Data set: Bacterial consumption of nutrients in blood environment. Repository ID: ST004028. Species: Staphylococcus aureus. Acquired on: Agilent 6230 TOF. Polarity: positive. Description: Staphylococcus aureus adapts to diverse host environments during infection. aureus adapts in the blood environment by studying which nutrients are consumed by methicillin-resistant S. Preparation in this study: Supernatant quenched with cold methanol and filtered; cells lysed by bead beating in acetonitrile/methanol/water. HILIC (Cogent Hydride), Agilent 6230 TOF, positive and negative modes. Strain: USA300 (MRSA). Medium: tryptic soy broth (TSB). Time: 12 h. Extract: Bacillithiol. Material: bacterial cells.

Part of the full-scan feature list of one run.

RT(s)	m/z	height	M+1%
778	669.366	1.7e4	45
778	423.280	1.0e4	-
778	314.263	9.8e3	-
778	103.122	8.8e3	-
778	395.280	5.5e3	-
778	878.441	5.5e3	78
778	296.226	5.5e3	-
779	258.235	3.6e4	-
779	272.250	2.8e4	-
779	433.299	1.6e4	-
779	256.218	1.1e4	-
779	405.271	6.3e3	-
780	141.137	1.2e4	-
780	212.191	9.9e3	-
780	333.223	6.5e3	-
780	369.257	5.6e3	-
781	270.235	1.4e4	-
781	233.250	1.1e4	-
781	275.261	1.0e4	-
781	421.297	9.5e3	-
781	128.105	6.9e3	-
781	783.477	5.4e3	-
782	467.305	1.6e4	-
782	101.599	1.4e4	-
782	257.243	8.2e3	-
782	219.161	7.0e3	-
782	449.295	6.9e3	-
783	335.298	3.4e4	-
783	429.269	2.0e4	-
783	121.621	1.7e4	-
783	316.277	1.7e4	-
783	480.339	1.2e4	-
783	265.206	6.0e3	-
783	952.409	5.6e3	-
784	477.324	4.4e4	36
784	244.209	2.0e4	-
784	300.247	8.8e3	-
784	211.196	7.4e3	-
785	240.223	3.1e4	-
785	301.278	1.3e4	-
785	255.235	7.5e3	-
786	328.288	1.1e4	-
786	461.295	9.8e3	-
787	286.282	1.9e4	-
787	299.263	9.6e3	-
787	191.158	9.5e3	-
787	357.289	9.2e3	-
788	183.163	1.0e4	-
788	238.207	8.7e3	-
788	329.304	7.8e3	-
788	360.322	7.3e3	-
788	418.258	6.8e3	-
788	520.345	6.0e3	-
788	789.384	5.9e3	-
788	524.378	5.5e3	-
789	324.247	9.2e3	-
789	473.293	7.8e3	-
789	269.250	7.2e3	-
789	587.293	6.3e3	-
789	383.296	5.6e3	-
790	349.314	6.9e3	-
790	653.342	6.1e3	-
790	271.049	5.4e3	-
791	266.204	1.0e4	-
791	417.273	9.4e3	-
792	459.314	1.1e4	42
792	147.025	8.4e3	-
793	283.269	1.9e4	-
794	312.281	1.1e4	-
794	965.483	6.0e3	-
794	293.184	6.0e3	-
794	818.382	5.9e3	-
795	155.156	1.3e4	-
795	445.299	1.3e4	-
795	285.089	7.2e3	-
795	91.074	6.1e3	-
795	503.307	5.5e3	-
796	175.022	4.8e4	-
796	72.081	3.5e4	-
796	177.078	1.7e4	-
796	118.528	5.8e3	-
797	311.273	1.7e4	-
797	279.104	5.6e3	-
797	250.185	5.5e3	-
798	281.251	2.0e4	-
798	461.295	1.5e4	47
798	327.292	8.0e3	-
798	280.259	7.2e3	-
799	235.083	3.2e4	-
799	266.238	2.0e4	-
800	247.195	2.7e4	19
800	195.070	6.0e3	-
801	209.081	9.3e3	-
801	362.766	8.8e3	68
801	184.075	6.5e3	-
801	487.310	6.1e3	-
802	243.057	9.8e3	-
802	375.326	9.8e3	-
802	323.262	9.7e3	-
802	489.322	7.5e3	-
802	838.541	6.9e3	-
802	204.047	6.2e3	-
802	222.073	5.8e3	-
803	357.283	1.8e4	31
803	269.251	1.5e4	-
803	280.214	1.5e4	-
803	379.289	1.5e4	-
803	216.050	1.4e4	-
803	419.783	1.3e4	59
803	214.196	8.8e3	-
803	335.258	8.2e3	-
803	200.034	7.5e3	-
803	91.072	6.3e3	-
804	278.216	1.6e4	-
804	310.222	1.2e4	-
805	233.073	8.5e3	-
806	481.299	8.0e3	-
807	91.075	6.2e3	-
807	223.090	5.7e3	-
807	305.121	5.7e3	-
808	279.100	6.4e3	-
809	383.299	2.1e4	31
809	211.196	1.9e4	-
809	206.169	1.0e4	-
809	350.323	8.4e3	-
809	192.155	7.7e3	-
809	184.081	7.0e3	-
809	449.299	6.5e3	-
810	361.313	7.6e3	-
810	245.061	6.0e3	-
811	297.282	2.4e4	-
811	397.236	9.5e3	-
811	389.276	7.6e3	-
811	223.087	5.9e3	-
812	269.240	9.6e3	-
812	318.236	6.8e3	-
812	298.279	6.7e3	-
813	290.240	2.6e4	24
813	333.283	2.3e4	27
813	292.222	1.4e4	-
813	268.220	1.1e4	-
813	167.151	5.9e3	-
814	325.279	1.3e4	-
814	282.237	1.2e4	-
814	220.183	5.6e3	-
815	399.285	6.2e3	-
815	451.378	5.7e3	-
816	311.296	1.4e4	-
816	281.252	1.0e4	-
816	259.172	6.2e3	-
817	310.214	1.0e4	-
817	438.383	7.9e3	-
817	243.116	6.2e3	-
818	154.136	1.4e4	-
818	437.361	8.7e3	-
818	270.110	7.9e3	-
818	285.092	7.7e3	-
818	219.178	7.5e3	-
818	91.072	7.4e3	-
818	321.278	5.5e3	-
820	353.303	9.9e3	-
820	250.200	7.0e3	-
820	421.327	6.8e3	-
821	222.070	6.0e3	-
821	245.061	6.0e3	-
821	582.420	5.8e3	-
822	373.310	1.7e4	-
822	211.172	6.9e3	-
822	449.305	6.5e3	-
823	350.328	9.0e3	-
823	513.816	8.1e3	70
823	255.225	7.5e3	-
823	255.121	5.6e3	-
824	225.212	4.5e4	17
824	339.291	1.1e4	-
825	387.328	9.4e3	-
825	184.084	8.0e3	-
825	351.275	7.1e3	-
826	883.571	9.0e3	-
826	361.280	6.7e3	-
826	308.255	6.1e3	-
827	252.224	4.1e4	19
827	294.869	8.0e3	-
827	399.253	5.7e3	-
828	498.811	4.6e4	70
828	996.597	1.6e4	62
829	332.882	5.7e3	-
830	309.273	6.0e3	-
830	365.302	6.0e3	-
831	151.628	1.0e4	-
833	323.298	2.8e4	25
833	132.110	1.3e4	-
833	233.076	6.4e3	-
834	254.239	2.0e4	-
835	139.564	3.6e4	-
835	282.235	8.8e3	-
835	325.276	8.6e3	-
836	171.103	7.4e3	-
837	456.802	5.5e3	-
838	212.178	7.4e3	-
